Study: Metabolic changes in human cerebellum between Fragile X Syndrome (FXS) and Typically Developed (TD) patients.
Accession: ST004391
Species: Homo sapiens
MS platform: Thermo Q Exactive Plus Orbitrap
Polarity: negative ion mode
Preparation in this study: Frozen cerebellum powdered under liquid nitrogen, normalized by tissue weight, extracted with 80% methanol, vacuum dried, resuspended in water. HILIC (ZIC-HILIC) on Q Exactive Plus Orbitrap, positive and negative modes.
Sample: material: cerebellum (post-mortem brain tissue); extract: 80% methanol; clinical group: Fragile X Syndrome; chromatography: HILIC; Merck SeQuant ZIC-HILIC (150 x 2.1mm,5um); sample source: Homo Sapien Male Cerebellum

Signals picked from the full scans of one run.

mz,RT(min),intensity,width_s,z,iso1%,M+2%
202.073,2.92,1.4e5,6,-,-,-
213.089,2.92,1.4e5,6,-,-,-
96.055,2.92,1.4e5,6,-,-,-
152.046,2.92,1.3e5,6,-,-,-
108.055,2.92,1.3e5,6,-,-,-
210.078,2.92,1.3e5,6,-,-,-
146.035,2.92,1.2e5,6,-,-,-
216.089,2.92,1.2e5,6,-,-,-
165.077,2.92,1.2e5,6,-,-,-
190.073,2.92,1.2e5,6,-,-,-
111.019,2.92,1.2e5,6,-,-,-
161.082,2.92,1.2e5,6,-,-,-
185.082,2.92,1.1e5,6,-,-,-
166.061,2.92,1.1e5,6,-,-,-
160.051,2.92,1.1e5,6,-,-,-
225.089,2.92,1.0e5,3,-,-,-
200.093,2.92,1.0e5,6,-,-,-
123.019,2.92,9.9e4,6,-,-,-
212.094,2.92,8.6e4,6,-,-,-
119.024,2.92,8.6e4,6,-,-,-
183.067,2.92,8.4e4,6,-,-,-
151.050,2.92,8.3e4,6,-,-,-
100.039,2.92,8.2e4,6,-,-,-
113.034,2.92,8.1e4,6,-,-,-
158.071,2.92,7.8e4,6,-,-,-
139.050,2.92,7.7e4,4,-,-,-
230.104,2.92,7.7e4,4,-,-,-
133.040,2.92,7.3e4,10,-,-,-
228.089,2.92,7.1e4,3,-,-,-
239.105,2.92,6.6e4,4,-,-,-
94.029,2.92,6.3e4,6,-,-,-
188.093,2.92,6.1e4,38,-,-,-
243.100,2.92,6.0e4,4,-,-,-
127.050,2.92,5.9e4,6,-,-,-
110.024,2.92,5.6e4,15,-,-,-
241.084,2.92,5.1e4,4,-,-,-
255.100,2.92,4.8e4,6,-,-,-
143.034,2.92,4.1e4,22,-,-,-
229.084,2.92,4.1e4,4,-,-,-
224.094,2.92,4.1e4,4,-,-,-
223.073,2.92,4.1e4,4,-,-,-
227.104,2.92,3.9e4,4,-,-,-
232.084,2.92,3.6e4,4,-,-,-
240.089,2.92,3.6e4,4,-,-,-
252.100,2.92,3.4e4,4,-,-,-
242.105,2.92,3.4e4,4,-,-,-
226.073,2.92,3.2e4,4,-,-,-
153.030,2.92,3.1e4,10,-,-,-
253.084,2.92,3.0e4,4,-,-,-
266.116,2.92,2.8e4,4,-,-,-
269.116,2.92,2.7e4,4,-,-,-
230.068,2.92,2.7e4,4,-,-,-
246.100,2.92,2.7e4,4,-,-,-
282.111,2.92,2.6e4,6,-,-,-
294.111,2.92,2.6e4,6,-,-,-
238.085,2.92,2.4e4,4,-,-,-
173.117,2.92,2.4e4,64,-,-,-
226.109,2.92,2.3e4,4,-,-,-
254.104,2.92,2.2e4,4,-,-,-
236.079,2.92,2.1e4,7,-,-,-
249.089,2.92,2.1e4,4,-,-,-
264.101,2.92,2.0e4,4,-,-,-
221.104,2.92,1.9e4,2,-,-,-
231.100,2.92,1.9e4,4,-,-,-
226.084,2.92,1.8e4,6,-,-,-
126.055,2.92,1.8e4,10,-,-,-
85.998,2.97,3.8e4,31,-,-,-
97.028,2.99,3.3e4,10,-,-,-
156.920,2.99,2.3e4,7,-,-,-
153.991,2.99,2.0e4,7,-,-,-
169.086,2.99,1.9e4,7,-,-,-
82.040,3.02,2.0e5,6,-,-,-
124.050,3.02,1.9e5,13,-,-,-
111.055,3.02,1.5e5,13,-,-,-
138.066,3.02,1.5e5,13,-,-,-
110.035,3.02,1.3e5,13,-,-,-
243.899,3.02,1.3e5,79,-,-,-
108.019,3.02,1.3e5,6,-,-,-
149.046,3.02,1.2e5,9,-,-,-
125.035,3.02,1.2e5,15,-,-,-
95.024,3.02,1.1e5,13,-,-,-
134.071,3.02,1.0e5,9,-,-,-
93.008,3.02,9.6e4,4,-,-,-
97.039,3.02,9.3e4,13,-,-,-
152.046,3.02,7.3e4,4,-,-,-
225.089,3.02,6.4e4,3,-,-,-
150.030,3.02,5.9e4,15,-,-,-
191.093,3.02,4.9e4,7,-,-,-
135.067,3.02,4.9e4,7,-,-,-
228.089,3.02,4.5e4,3,-,-,-
115.050,3.02,4.2e4,18,-,-,-
230.104,3.02,3.8e4,4,-,-,-
147.028,3.02,3.7e4,19,-,-,-
199.097,3.02,3.0e4,6,-,-,-
141.066,3.02,2.4e4,13,-,-,-
232.084,3.02,2.4e4,4,-,-,-
152.071,3.02,2.3e4,10,-,-,-
269.116,3.02,1.9e4,3,-,-,-
264.100,3.02,1.9e4,4,-,-,-
222.078,3.02,1.9e4,4,-,-,-
112.984,3.06,1.1e5,21,-,-,-
213.149,3.06,2.3e4,38,-,-,-
74.989,3.06,1.8e4,16,-,-,-
101.060,3.09,1.3e5,57,-,-,-
245.895,3.09,5.1e4,50,-,-,-
200.173,3.09,2.7e4,7,-,-,-
147.055,3.09,2.5e4,6,-,-,-
122.024,3.09,1.9e4,12,-,-,-
244.897,3.11,5.1e4,64,-,-,-
139.006,3.11,2.6e4,19,-,-,-
192.049,3.11,2.6e4,19,-,-,-
156.066,3.11,1.8e4,16,-,-,-
142.050,3.14,2.3e4,23,-,-,-
130.050,3.14,2.2e4,31,-,-,-
105.045,3.16,1.7e5,6,-,-,-
177.077,3.16,1.1e5,4,-,-,-
172.062,3.16,9.4e4,6,-,-,-
213.089,3.16,8.6e4,6,-,-,-
191.057,3.16,8.3e4,26,-,-,-
201.077,3.16,5.8e4,10,-,-,-
96.055,3.16,5.7e4,4,-,-,-
133.040,3.16,5.5e4,6,-,-,-
116.024,3.16,4.8e4,6,-,-,-
146.054,3.16,4.7e4,7,-,-,-
164.082,3.16,4.6e4,7,-,-,-
120.019,3.16,3.9e4,7,-,-,-
243.100,3.16,3.2e4,10,-,-,-
223.073,3.16,2.8e4,4,-,-,-
96.968,3.16,2.6e4,15,-,-,-
145.086,3.16,2.4e4,23,-,-,-
155.070,3.16,2.4e4,32,-,-,-
172.142,3.16,2.2e4,13,-,-,-
172.105,3.16,2.1e4,28,-,-,-
230.068,3.16,2.0e4,6,-,-,-
188.035,3.16,1.8e4,13,-,-,-
289.980,3.19,2.1e4,25,-,-,-
121.040,3.21,1.5e5,13,-,-,-
183.067,3.21,4.3e4,6,-,-,-
228.089,3.21,4.1e4,4,-,-,-
239.105,3.21,3.2e4,7,-,-,-
255.100,3.21,2.5e4,4,-,-,-
257.115,3.21,2.3e4,4,-,-,-
241.084,3.21,2.3e4,4,-,-,-
226.073,3.21,2.2e4,7,-,-,-
252.100,3.21,2.1e4,4,-,-,-
207.139,3.24,2.9e4,22,-,-,-
116.071,3.24,1.8e4,9,-,-,-
917.480,3.26,7.6e4,35,2,99,-
218.969,3.28,3.4e4,26,-,-,-
170.081,3.28,2.8e4,20,-,-,-
122.966,3.28,2.4e4,45,-,-,-
213.143,3.28,1.9e4,7,-,-,-
91.021,3.31,2.0e5,6,-,-,-
101.059,3.31,1.2e5,7,-,-,-
117.054,3.31,1.2e5,15,-,-,-
131.035,3.31,8.7e4,6,-,-,-
135.055,3.31,4.2e4,6,-,-,-
162.957,3.31,4.0e4,18,-,-,-
144.056,3.31,3.8e4,6,-,-,-
263.104,3.31,3.6e4,28,-,-,-
187.062,3.31,3.4e4,6,-,-,-
210.078,3.31,3.3e4,6,-,-,-
932.500,3.31,3.0e4,21,-,-,-
146.035,3.31,2.5e4,6,-,-,-
168.102,3.31,2.4e4,13,-,-,-
133.065,3.31,2.4e4,35,-,-,-
184.061,3.31,2.3e4,7,-,-,-
113.023,3.33,1.9e4,15,-,-,-
183.138,3.33,1.8e4,20,-,-,-
144.110,3.36,3.2e4,79,-,-,-
200.173,3.36,3.1e4,22,-,-,-
201.124,3.36,2.9e4,18,-,-,-
134.922,3.36,2.7e4,45,-,-,-
221.093,3.36,2.3e4,22,-,-,-
156.920,3.36,2.1e4,12,-,-,-
84.008,3.38,1.8e5,9,-,-,-
143.034,3.38,2.5e4,18,-,-,-
146.027,3.38,1.9e4,18,-,-,-
124.000,3.38,1.8e4,9,-,-,-
137.060,3.41,3.3e4,29,-,-,-
97.028,3.41,2.9e4,13,-,-,-
176.038,3.41,2.8e4,18,-,-,-
169.086,3.41,2.6e4,28,-,-,-
164.895,3.41,2.4e4,38,-,-,-
82.953,3.41,2.2e4,20,-,-,-
186.114,3.41,2.0e4,10,-,-,-
230.012,3.41,1.9e4,7,-,-,-
151.050,3.43,6.3e4,20,-,-,-
161.893,3.43,2.7e4,25,-,-,-
99.044,3.43,2.0e4,22,-,-,-
139.006,3.43,2.0e4,18,-,-,-
141.055,3.43,1.8e4,7,-,-,-
151.039,3.46,2.5e4,18,-,-,-
166.914,3.46,2.4e4,13,-,-,-
132.899,3.46,2.3e4,10,-,-,-
93.000,3.46,1.7e4,7,-,-,-
112.984,3.48,9.6e4,155,-,-,-
207.138,3.48,2.7e4,10,-,-,-
121.028,3.50,2.0e5,28,-,-,-
152.045,3.50,3.1e4,7,-,-,-
